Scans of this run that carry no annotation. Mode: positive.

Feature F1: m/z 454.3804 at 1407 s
strong (>30%): 133.1011 151.1116 127.1106 155.1073 237.1850 219.1752 143.1064 125.0954 147.1156 71.0498
medium (5-30%): 201.1667 127.0738 81.0693 109.1015 145.1003 107.0834 159.1156 95.0854 220.1796 99.0777 105.0696 135.1172 121.1061 93.0751 119.0859 165.1252 149.1284 134.0990 351.2892 131.0887 139.1132 79.0550 82.0781 238.1898 202.1672 150.1419

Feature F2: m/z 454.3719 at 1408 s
strong (>30%): 133.1002 151.1107 143.1063 125.0972 219.1734 127.1114 237.1847
medium (5-30%): 147.1172 201.1653 81.0686 145.1011 127.0739 107.0836 134.1021 155.1055 109.0967 99.0783 71.0497 238.1864 121.0983 139.1089 105.0709 135.1161 159.1208 93.0685 149.1320 123.1182 69.0307 95.0873 97.0652 85.0656 160.1156 119.0864 126.0958 177.1645 138.0921

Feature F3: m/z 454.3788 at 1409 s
strong (>30%): 133.1014 219.1743 125.0971 127.1123 237.1832 143.1065
medium (5-30%): 151.1112 71.0489 147.1168 155.1048 109.1004 127.0744 81.0716 145.1008 159.1126 121.1017 105.0660 201.1635 220.1763 119.0846 97.0637 137.0977 107.0858 131.0888 99.0795 71.0834 134.1051 175.1562 93.0714 161.1346 169.1225 91.0579 109.0647 135.1194 149.1317 83.0925

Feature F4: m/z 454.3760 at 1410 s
strong (>30%): 133.1017 219.1741 125.0957 237.1887 201.1636
medium (5-30%): 151.1104 147.1172 127.0734 143.1075 71.0483 99.0788 95.0826 155.1078 81.0681 127.1138 159.1183 107.0867 134.1034 145.1035 105.0676 109.1015 238.1839 121.0988 220.1780 97.0608 109.0646 93.0753 131.0916 97.1129 149.1318 135.1217 69.0775 169.1253 119.0843
weak (<5%): 139.1075 173.1410

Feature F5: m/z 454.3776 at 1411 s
strong (>30%): 133.1003 143.1066 219.1748 125.0948 127.0743
medium (5-30%): 151.1104 147.1181 81.0694 109.1013 107.0831 71.0493 145.1005 105.0704 127.1097 237.1836 134.1042 121.0998 99.0797 119.0821 139.1129 159.1162 161.1306 201.1648 220.1770 79.0536 177.1562 123.1173 144.1084 155.1138 95.0838 153.1186 128.1318 183.1756 93.0699 419.7726 148.1198

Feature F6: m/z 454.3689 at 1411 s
strong (>30%): 133.1008 219.1732 237.1825 151.1098
medium (5-30%): 147.1163 125.0954 143.1068 127.0752 145.1006 81.0711 71.0494 99.0807 169.1245 201.1635 93.0681 159.1143 107.0865 127.1101 155.1046 121.0996 134.1042 161.1298 95.0830 109.1019 111.0793 135.1118 220.1748 79.0539 105.0712 131.0833 139.1106 123.1159 176.1121 202.1974
weak (<5%): 269.2118 238.1866

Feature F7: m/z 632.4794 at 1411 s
strong (>30%): 205.1956 289.2491
medium (5-30%): 206.1959 375.2531 290.2517 393.2636 289.3021 290.2840 271.2407 391.2553 203.1890 93.0692 394.2627 121.1013 135.1130 431.2401 219.1915 143.1087

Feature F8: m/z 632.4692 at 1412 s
strong (>30%): 205.1945
medium (5-30%): 206.1968 289.2527 393.2587 271.2371 121.1027 135.1099 375.2525 215.2220 149.1301 206.2451 394.2635 124.1215 123.1188 287.2313 290.2537 392.2790
weak (<5%): 203.1697 271.3230 107.0836 173.1339 133.1030 245.2715

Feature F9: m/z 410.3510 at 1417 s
strong (>30%): 81.0695 135.1167 119.0866 107.0874 123.1153 203.1771 95.0834 105.0713 109.1009 93.0677 147.1196
medium (5-30%): 133.1008 69.0681 121.1012 153.1280 71.0482 221.1896 161.1349 163.1437 82.0737 110.1044 111.1153 108.0873 137.1327 91.0514 97.0977 83.0955 138.0936 175.1460 120.0929 137.0975 105.1041 94.0690 204.1749 67.0549 121.0678

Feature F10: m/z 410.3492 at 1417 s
strong (>30%): 81.0685 107.0846 135.1161 95.0851 119.0843 105.0702 109.1005 147.1169 121.0996 123.1171 203.1844
medium (5-30%): 133.1016 93.0691 161.1336 221.1889 153.1284 69.0686 136.1188 120.0855 83.0823 111.1251 110.1044 79.0548 71.0495 127.1250 152.1108 149.1362 96.0935 139.1144 137.1343 161.1781 91.0527 220.2126 165.1269 175.1464 137.0986

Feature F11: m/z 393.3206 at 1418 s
strong (>30%): 376.2550
medium (5-30%): 377.2567 109.0999 81.0689 203.1859 121.1063 95.0855

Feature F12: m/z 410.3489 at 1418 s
strong (>30%): 81.0694 109.1012 147.1178 119.0855 105.0691 107.0862 135.1155 203.1785 95.0866 121.1007 133.1008 123.1173 69.0691 153.1242
medium (5-30%): 161.1331 93.0714 82.0751 149.1306 83.0816 148.1194 111.0807 221.1897 111.1137 163.1481 137.1296 204.1869 79.0526 120.0881 165.1249 108.0880 110.1069 109.0629 124.1187 136.1183 97.1021 91.0536

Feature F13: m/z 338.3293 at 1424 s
strong (>30%): 97.1010 83.0855 69.0685 95.0835 71.0840 100.0750 81.0706 114.0900 109.1013 135.1167 121.0994 111.1161 149.1321
medium (5-30%): 107.0865 97.0660 85.1003 139.1122 125.0975 128.1070 111.0823 67.0537 137.1323 184.1642 93.0743 142.1193 177.1638 86.0586 84.0877 153.1234 125.1346 321.3053 98.1048 163.1494 296.3226 72.0791 123.1187

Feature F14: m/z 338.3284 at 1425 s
strong (>30%): 83.0846 97.1005 69.0687 100.0753 71.0848 81.0697 95.0839 109.1008 114.0910 135.1150 111.0795
medium (5-30%): 121.1017 85.1004 97.0623 111.1176 93.0696 125.0951 149.1337 163.1477 123.1143 125.1282 86.0586 142.1205 303.3069 128.1080 153.1266 99.0813 115.0944 67.0540 177.1608 70.0707 139.1159 86.0932 72.0794 112.1218 96.0920

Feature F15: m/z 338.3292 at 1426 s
strong (>30%): 97.1012 83.0863 69.0699 86.0590
medium (5-30%): 100.0753 128.1087 114.0949 149.1339 71.0888 81.0700 85.1016 111.1148 97.0638 111.0818 95.0888 107.0852 125.0951 67.0533 135.1145 212.2020 109.0991 121.1059 98.1029 71.0450 184.1693 139.1096 93.0678 125.1414 123.1151 124.1233 70.0591 183.1281 321.3055 138.1168 165.1681 296.2914

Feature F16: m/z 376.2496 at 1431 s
strong (>30%): 302.1841 292.1950 303.1815 293.1913 135.1185 105.0720 95.0834 261.1696 358.2390

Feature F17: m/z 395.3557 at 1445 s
strong (>30%): 376.2596 377.2581
medium (5-30%): 378.2544 81.0695 111.1139 159.1152 137.1343 97.0999 145.1033 159.1825 395.3589 95.0839 241.1908 213.1590 125.1403
weak (<5%): 91.0603 199.1446 89.0609

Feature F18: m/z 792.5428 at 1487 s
strong (>30%): 335.2570 613.4765
medium (5-30%): 336.2639 595.4725 614.4764 333.2431 596.4659 337.2752 259.2067 260.2008 615.5035 613.7933 261.2236 338.2808 201.1572

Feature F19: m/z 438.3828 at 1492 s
strong (>30%): 81.0696 135.1163 95.0862 119.0854 107.0861 109.0989 133.1007 153.1238 147.1166 203.1838 123.1173 105.0702 221.1912
medium (5-30%): 121.0992 69.0688 93.0689 161.1308 149.1310 111.1188 163.1462 139.1060 124.1224 120.0864 106.0709 111.0787 71.0491 127.1090 99.0828 150.1360 96.0909 175.1549 137.1274 83.0872 162.1354 177.1737 160.1276

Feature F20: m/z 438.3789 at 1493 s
strong (>30%): 81.0696 109.1012 203.1783 135.1165 147.1170 119.0857 107.0860 121.1014 123.1171 95.0867
medium (5-30%): 105.0672 221.1925 153.1297 133.0989 93.0700 69.0695 161.1303 83.0832 149.1321 163.1493 79.0546 127.1108 204.1870 111.0821 111.1221 109.0638 71.0538 120.0908 139.1076 148.1200 165.1252 124.1160 108.0887 67.0552 136.1174 175.1480

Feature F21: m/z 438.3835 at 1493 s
strong (>30%): 81.0699 109.1025 107.0853 135.1169 95.0859 147.1172 203.1796 123.1166 119.0868 133.1043 153.1280 121.0992 221.1901 93.0695 105.0708
medium (5-30%): 161.1332 149.1304 79.0537 163.1465 69.0687 139.1111 111.1156 165.1294 71.0508 83.0856 96.0881 134.1002 125.0985 148.1194 97.0598 136.1173 204.1889 67.0526 120.0947 151.1111 97.0992

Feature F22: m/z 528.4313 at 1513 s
strong (>30%): 376.3200 377.3246
medium (5-30%): 528.4367 376.4399 378.3351
weak (<5%): 83.0885 111.0940 223.2505 239.2501

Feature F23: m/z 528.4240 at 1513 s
strong (>30%): 376.3194
medium (5-30%): 377.3161 378.3401

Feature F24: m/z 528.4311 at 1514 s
strong (>30%): 376.3177
medium (5-30%): 377.3221 528.4388
weak (<5%): 239.2341 378.3333

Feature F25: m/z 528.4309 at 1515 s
strong (>30%): 376.3177
medium (5-30%): 377.3210 528.4329
weak (<5%): 239.2316

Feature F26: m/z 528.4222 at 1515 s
strong (>30%): 376.3169
medium (5-30%): 377.3256 376.4225
weak (<5%): 378.3334

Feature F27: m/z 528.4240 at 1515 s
strong (>30%): 376.3200
medium (5-30%): 377.3228 85.0998
weak (<5%): 501.8865

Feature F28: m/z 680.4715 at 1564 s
strong (>30%): 663.4551 664.4589 607.3807
medium (5-30%): 665.4640 608.3865 551.3596 552.3280 663.7108 389.1353 663.7659 669.5154 609.4098
weak (<5%): 111.0888

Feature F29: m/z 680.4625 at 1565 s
strong (>30%): 663.4511 664.4531 607.3824
medium (5-30%): 608.3964 665.4615 551.3132 149.1422 665.5338 551.4747
weak (<5%): 631.1726 664.6636 609.4203

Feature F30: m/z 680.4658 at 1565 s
strong (>30%): 663.4573 664.4529
medium (5-30%): 607.3906 608.3960 551.3412 665.5306 665.4593 552.3184
weak (<5%): 95.0760

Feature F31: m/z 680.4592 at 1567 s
strong (>30%): 663.4534 664.4515 607.3879
medium (5-30%): 608.3920 665.4428 607.4905 551.3208 609.3874 552.3250 495.2548 609.4558 97.1047
weak (<5%): 263.2093 666.4606 665.6733

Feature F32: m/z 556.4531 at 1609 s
strong (>30%): 404.3534
medium (5-30%): 405.3641
weak (<5%): 406.3667

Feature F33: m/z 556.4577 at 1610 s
strong (>30%): 404.3529
medium (5-30%): 405.3541 406.3607
weak (<5%): 143.1027

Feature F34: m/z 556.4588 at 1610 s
strong (>30%): 404.3529 405.3557
medium (5-30%): 405.4211 444.2495
weak (<5%): 406.3510

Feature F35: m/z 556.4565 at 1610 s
strong (>30%): 404.3525 405.3538
medium (5-30%): 520.7370 406.3499

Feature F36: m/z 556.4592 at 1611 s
strong (>30%): 404.3496 405.3598 556.4671
medium (5-30%): 89.0604 405.4892 406.3565

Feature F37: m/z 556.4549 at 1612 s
strong (>30%): 404.3519
medium (5-30%): 405.3543 406.3711
weak (<5%): 133.1066

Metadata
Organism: Eremophila mirabilis
Mass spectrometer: micrOTOF-Q II
Study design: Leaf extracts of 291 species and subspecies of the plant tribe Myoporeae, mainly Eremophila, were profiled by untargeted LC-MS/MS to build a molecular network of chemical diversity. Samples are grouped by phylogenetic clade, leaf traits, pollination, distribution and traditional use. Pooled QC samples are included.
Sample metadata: material: leaf extract; setting: eremean; phylogenetic clade: h11
Project: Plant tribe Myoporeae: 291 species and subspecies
